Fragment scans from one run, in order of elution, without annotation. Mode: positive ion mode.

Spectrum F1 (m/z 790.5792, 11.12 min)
strong (>30%): 790.574
medium (5-30%): 285.189 357.021 420.272 427.356 481.385 490.483 512.191 575.431 618.601 727.507 733.855 786.579 786.638 787.576 787.631 788.591 788.632

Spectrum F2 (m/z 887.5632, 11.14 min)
strong (>30%): 593.277 594.279 887.554
medium (5-30%): 367.103 437.185 502.318 533.255 534.264 554.404 592.257 595.289 869.549 870.549 871.804 883.534 885.540 885.643 885.682

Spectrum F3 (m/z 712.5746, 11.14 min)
strong (>30%): 167.090 203.176 205.088 251.102 310.281 349.129 363.327 389.212 411.261 446.320 559.426 565.332 566.348 629.471 641.520 641.553 692.497 710.579

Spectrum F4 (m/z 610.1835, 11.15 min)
strong (>30%): 285.010 299.061 355.071
medium (5-30%): 221.085 239.095 267.002 281.051 286.009 287.007 300.062 303.020 344.975 356.071 357.068 400.986 415.039 418.994 419.995

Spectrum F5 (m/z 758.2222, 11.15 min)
strong (>30%): 225.044 239.095 281.053 299.061 341.016 355.070 359.025 360.030 415.038 416.038
medium (5-30%): 221.083 226.041 285.009 300.062 301.063 326.964 344.977 429.088

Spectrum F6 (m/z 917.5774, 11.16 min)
strong (>30%): 639.279 640.288 885.556 917.579
medium (5-30%): 363.197 521.253 561.337 579.204 579.246 580.254 581.260 605.247 606.254 621.225 621.286 624.234 899.517 915.680

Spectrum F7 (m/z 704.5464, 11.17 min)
strong (>30%): 245.115 286.140 304.155 322.164 323.170 350.161 434.286 453.216 462.284 579.357 704.556
medium (5-30%): 190.125 276.164 305.164 327.074 435.291 589.480 639.494

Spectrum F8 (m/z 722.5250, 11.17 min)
strong (>30%): 453.216 579.359 580.364 705.500 706.501
medium (5-30%): 454.220 455.217 703.472 704.480 707.505 708.515
weak (<5%): 577.342 593.377 705.989 719.501 719.611 720.508 720.601

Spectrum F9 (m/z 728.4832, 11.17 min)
strong (>30%): 728.482
medium (5-30%): 175.149 235.096 236.099 252.238 304.158 335.130 386.236 444.230 467.305 477.165 707.509 725.467 726.540
weak (<5%): 249.103 260.076 483.351 506.342

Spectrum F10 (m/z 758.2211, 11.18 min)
strong (>30%): 239.095 299.061 341.017 355.071 359.028 415.036
medium (5-30%): 221.083 225.043 281.052 300.063 301.060 344.975 360.028 361.034 416.038 429.087 430.093 503.105

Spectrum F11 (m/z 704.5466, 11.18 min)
strong (>30%): 245.119 286.144 304.151 322.167 434.289 453.220 579.358 704.552
medium (5-30%): 190.122 276.159 323.171 327.080 350.157 355.073 462.287 563.498 580.360 589.489

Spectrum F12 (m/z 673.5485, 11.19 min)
strong (>30%): 391.296 452.258 673.555
medium (5-30%): 203.122 206.124 257.144 265.255 281.174 305.240 337.239 374.264 378.300 449.206 559.462 613.495 655.544 656.503 671.574

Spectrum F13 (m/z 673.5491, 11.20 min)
strong (>30%): 673.543
medium (5-30%): 170.986 227.149 233.239 253.185 297.297 305.241 377.316 431.457 452.283 454.267 559.477 560.465 571.475 625.296 656.526 657.529 671.418

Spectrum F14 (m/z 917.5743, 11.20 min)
strong (>30%): 621.235 639.274 917.574
medium (5-30%): 295.194 561.206 579.262 579.714 581.285 605.242 607.253 620.265 622.231 640.260 640.294 641.235 858.572 903.584 915.521

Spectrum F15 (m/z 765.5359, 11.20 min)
strong (>30%): 240.089 301.061 579.354 580.367 705.506 706.495
medium (5-30%): 283.053 346.968 357.068 360.028 361.024 383.133 424.263 453.219 467.302 726.550 727.475 737.497

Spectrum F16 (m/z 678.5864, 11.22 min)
strong (>30%): 349.286 367.295 368.278 385.307 403.316
medium (5-30%): 270.246 339.297 340.290 350.265 377.316 386.302 396.326 404.324 411.358 452.341 645.551 663.552 676.505

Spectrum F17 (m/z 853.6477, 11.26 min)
strong (>30%): 355.066 853.638
medium (5-30%): 225.062 286.016 371.104 427.250 437.474 495.347 580.373 705.494 727.486 747.531 753.557 808.007 814.777 849.763 851.528 851.777

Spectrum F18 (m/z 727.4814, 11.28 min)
strong (>30%): 727.479
weak (<5%): 235.100 236.095 409.315 414.331 454.221 455.223 579.359 580.359 581.362 593.364 688.540 706.505 707.507 708.504 709.516 725.473 725.532

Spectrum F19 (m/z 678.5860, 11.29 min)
strong (>30%): 349.282 368.279 385.307 403.315
medium (5-30%): 279.268 321.281 322.282 339.300 350.272 367.296 378.305 386.295 395.324 396.331 397.330 411.360 551.323 663.576

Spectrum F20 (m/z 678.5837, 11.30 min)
strong (>30%): 349.286 385.306 403.317
medium (5-30%): 279.267 321.290 339.295 367.297 368.285 369.277 378.319 386.312 404.319 411.356 495.268 551.336 552.329 607.394 664.549

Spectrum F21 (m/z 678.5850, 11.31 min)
strong (>30%): 349.282 368.278 385.306 403.316
medium (5-30%): 339.304 350.271 367.293 377.319 386.292 404.313 411.357 495.267 496.268 551.331 552.334 607.391 608.397 663.459

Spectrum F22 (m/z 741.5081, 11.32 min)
strong (>30%): 603.545 741.514
medium (5-30%): 171.114 181.046 189.165 190.168 204.169 222.077 233.109 234.113 309.198 379.249 431.312 599.499 601.555 672.556 685.547 739.588

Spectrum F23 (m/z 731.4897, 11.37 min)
strong (>30%): 687.440 688.453 727.472 728.480 729.495
medium (5-30%): 177.167 197.079 313.293 439.203 495.270 551.321 647.412 663.475 665.329 686.444 691.410 691.925 720.387

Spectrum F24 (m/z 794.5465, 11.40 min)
strong (>30%): 551.333 607.390 663.460
medium (5-30%): 212.142 224.071 227.174 465.321 495.272 496.272 505.387 528.288 552.320 608.388 663.324 664.452 693.588 758.356 791.570

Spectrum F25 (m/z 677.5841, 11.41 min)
strong (>30%): 495.265 551.328 607.392
medium (5-30%): 439.199 496.269 552.330 608.392 663.456
weak (<5%): 368.279 377.319 385.311 403.315 440.207 664.456

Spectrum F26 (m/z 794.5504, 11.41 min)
strong (>30%): 495.258 551.331 552.327 607.390 608.394 663.452
medium (5-30%): 202.063 221.112 263.125 269.970 497.270 552.414 589.229 664.452 757.514 791.492 792.512 792.602

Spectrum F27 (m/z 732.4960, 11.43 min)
strong (>30%): 728.487 729.487 730.486
medium (5-30%): 217.105 303.249 362.345 419.218 451.322 471.295 472.986 482.412 495.268 551.327 589.501 607.397 653.547 729.575 729.669

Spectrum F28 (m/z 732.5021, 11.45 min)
strong (>30%): 729.492
medium (5-30%): 195.005 198.080 257.224 283.248 328.176 331.268 426.344 575.512 608.395 620.404 663.453 687.536 713.548 723.411 728.484 729.592 730.485

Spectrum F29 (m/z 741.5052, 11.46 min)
strong (>30%): 741.508
medium (5-30%): 189.161 197.080 245.118 248.111 259.248 288.143 301.211 306.295 309.137 427.370 452.229 500.389 594.701 615.388 648.488 738.449 739.592

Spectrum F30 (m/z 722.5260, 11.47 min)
strong (>30%): 579.359 705.499 706.506
medium (5-30%): 327.074 453.220 454.225 580.360 707.507
weak (<5%): 197.083 235.099 251.044 455.221 551.338 552.340 581.360 607.392 685.430 719.528

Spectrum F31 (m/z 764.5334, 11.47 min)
strong (>30%): 579.354 705.503 706.505
medium (5-30%): 226.037 327.083 380.248 417.333 453.221 479.334 551.343 580.366 580.579 623.839 639.502 707.523 726.540 727.485 762.594

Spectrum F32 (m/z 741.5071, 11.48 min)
strong (>30%): 741.508
medium (5-30%): 190.164 197.079 271.100 334.203 463.298 603.564 739.619
weak (<5%): 169.080 207.142 262.120 335.230 403.247 405.173 484.306 703.459 707.551 738.775

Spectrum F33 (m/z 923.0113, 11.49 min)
strong (>30%): 920.593 923.014
medium (5-30%): 356.073 552.270 569.205 645.239 647.231 727.487 772.133 795.607 799.554 803.787 887.560 888.549 919.207 919.565 919.619 920.650

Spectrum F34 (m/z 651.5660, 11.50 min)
strong (>30%): 351.302 369.312
medium (5-30%): 209.122 237.219 305.302 333.287 335.300 352.282 353.292 370.295 387.340 395.324 397.345 398.346 631.514 633.561 649.583 651.567

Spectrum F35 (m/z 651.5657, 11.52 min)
strong (>30%): 333.288 351.303 352.294 369.311 397.340
medium (5-30%): 263.252 265.257 305.298 306.299 335.231 370.290 377.322 378.317 387.321 395.333 398.342 649.665 651.572

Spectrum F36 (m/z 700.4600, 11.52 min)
strong (>30%): 187.152 219.146 234.225 299.062 342.020 355.070 429.087 430.092 438.331 447.329 528.471 579.351 589.478 590.473 685.539 689.671 698.682 698.945

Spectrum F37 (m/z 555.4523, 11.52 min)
strong (>30%): 555.449
medium (5-30%): 223.062 227.022 287.006 357.065 371.217 539.511 553.563
weak (<5%): 521.477

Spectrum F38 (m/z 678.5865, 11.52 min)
strong (>30%): 349.284 367.296 368.292 385.307 403.320 495.266 551.328
medium (5-30%): 339.301 350.287 377.317 386.302 395.326 411.356 552.328 553.340 607.390 608.395 663.465

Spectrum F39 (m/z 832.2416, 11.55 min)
strong (>30%): 239.095 299.061 355.070 415.037
medium (5-30%): 221.083 225.045 281.050 285.010 300.061 341.017 356.071 357.070 359.028 373.079 400.987 418.998 429.088 705.498

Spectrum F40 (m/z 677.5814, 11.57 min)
strong (>30%): 385.305 395.322 403.312 551.331 607.388
medium (5-30%): 235.202 252.230 339.298 349.281 367.289 368.282 377.312 378.299 495.261 560.474 663.560 674.549 675.556

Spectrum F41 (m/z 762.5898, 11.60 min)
strong (>30%): 579.357 705.502 706.506 762.590
medium (5-30%): 215.184 288.120 317.314 453.213 454.227 494.335 580.361 581.377 604.456 606.475 607.488 650.466 694.599 759.613

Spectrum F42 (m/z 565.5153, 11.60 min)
strong (>30%): 565.511
medium (5-30%): 208.212 209.152 252.259 282.280 310.298 433.041 467.314 510.227 534.484 562.397 562.526 562.549 563.317 563.387 563.529
weak (<5%): 289.266

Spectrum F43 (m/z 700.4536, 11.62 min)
strong (>30%): 359.026 407.284 453.212 589.484
medium (5-30%): 201.169 287.232 355.061 365.276 483.388 554.404 563.508 579.350 590.487 615.071 641.500 685.539 686.548 687.531

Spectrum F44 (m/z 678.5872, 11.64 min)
strong (>30%): 349.284 385.309 403.315
medium (5-30%): 173.103 224.240 235.216 252.234 261.262 339.301 350.267 367.294 368.281 378.315 386.301 411.358 495.266 551.324 663.575

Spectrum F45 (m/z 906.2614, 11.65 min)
strong (>30%): 239.097 299.062 355.071 356.075 359.029 429.092 430.087
medium (5-30%): 221.083 225.041 281.053 313.116 341.020 342.021 357.071 415.035 431.093 903.584 904.566

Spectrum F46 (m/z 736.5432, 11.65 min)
strong (>30%): 719.521
medium (5-30%): 215.015 243.214 257.225 293.097 458.356 478.451 556.026 576.508 579.357 593.381 595.468 720.527 721.508 733.494 733.574 734.548 734.617

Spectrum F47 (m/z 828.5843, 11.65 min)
strong (>30%): 239.097 355.073 705.496
medium (5-30%): 221.079 225.041 270.965 325.061 326.155 341.013 359.018 377.191 400.981 415.031 419.007 579.367 707.402 709.552 825.767

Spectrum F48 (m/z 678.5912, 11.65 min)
strong (>30%): 349.288 385.310 403.319 551.329
medium (5-30%): 235.201 339.302 350.266 367.304 368.277 368.305 386.300 397.339 411.361 495.267 645.565 663.564 664.566 675.567

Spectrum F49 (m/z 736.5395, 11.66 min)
strong (>30%): 453.212 593.377 719.527 720.521
medium (5-30%): 223.036 325.293 327.069 445.262 467.230 475.459 563.518 579.366 594.394 719.464 721.546 733.568 734.582 734.611

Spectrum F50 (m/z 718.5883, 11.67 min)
strong (>30%): 453.220 579.360 705.497 718.594
medium (5-30%): 335.140 404.332 452.226 454.223 521.456 579.504 583.927 594.368 706.505 716.556
weak (<5%): 217.191 320.162 562.445 580.370

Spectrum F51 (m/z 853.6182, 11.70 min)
strong (>30%): 223.069 245.150 285.006 328.083 355.071 360.034 375.307 430.094 431.104 573.241 601.494 641.157 661.189 706.500 727.473 728.498 824.597 851.676

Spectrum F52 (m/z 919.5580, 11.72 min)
strong (>30%): 531.231 591.264 592.260 677.295 678.301 917.638 919.560
medium (5-30%): 225.116 311.296 467.302 476.249 573.290 610.276 625.306 638.487 646.223 659.286 916.697

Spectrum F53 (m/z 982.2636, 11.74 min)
strong (>30%): 281.057 299.068 355.070 359.025 371.100 429.096
medium (5-30%): 208.031 221.078 239.095 241.100 295.108 356.066 357.064 360.023 372.096 373.097 430.082 887.028

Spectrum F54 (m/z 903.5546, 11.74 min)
strong (>30%): 239.094 299.062 355.068 429.087 885.546 903.566
medium (5-30%): 281.053 300.061 341.016 357.062 359.027 360.024 415.048 430.090 489.047 623.266 886.555 887.573

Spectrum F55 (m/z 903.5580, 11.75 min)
strong (>30%): 299.063 355.071 359.032 429.086 885.556 886.559 903.566
medium (5-30%): 239.095 281.052 295.103 300.063 342.019 356.073 415.030 430.088 503.108 591.265 825.519

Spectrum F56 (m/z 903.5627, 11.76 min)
strong (>30%): 355.068 359.027 429.090 885.545 886.554 887.565 903.566
medium (5-30%): 221.082 225.041 239.091 281.052 299.057 341.017 369.120 430.083 606.282 825.535 901.576

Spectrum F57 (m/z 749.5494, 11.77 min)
strong (>30%): 749.555
medium (5-30%): 198.081 199.970 210.161 277.214 337.247 398.241 408.171 531.359 561.463 579.377 582.478 661.474 675.533 708.535 710.388 747.487 747.550

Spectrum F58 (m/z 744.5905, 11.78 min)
strong (>30%): 676.583 741.504 742.501
medium (5-30%): 185.092 197.085 203.180 209.077 216.111 229.190 263.126 289.146 322.304 345.280 353.240 415.029 678.580 742.613 744.598

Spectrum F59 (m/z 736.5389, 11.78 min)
strong (>30%): 593.373 676.571 719.519 720.538
medium (5-30%): 187.150 205.191 209.129 239.136 301.127 337.164 422.383 453.207 522.326 677.585 677.622 721.522 733.544 736.530

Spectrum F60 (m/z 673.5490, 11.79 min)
strong (>30%): 673.547
medium (5-30%): 269.214 354.241 377.324 391.300 392.305 523.459 549.243 551.497 559.471 615.523 615.577 619.520 632.315 655.517 656.524 671.613 671.712

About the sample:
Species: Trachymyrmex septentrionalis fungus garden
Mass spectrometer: maXis
Method: C18 reversed phase, ESI, maXis Q-TOF
Extract: dichloromethane/methanol
Material: fungus garden
Title: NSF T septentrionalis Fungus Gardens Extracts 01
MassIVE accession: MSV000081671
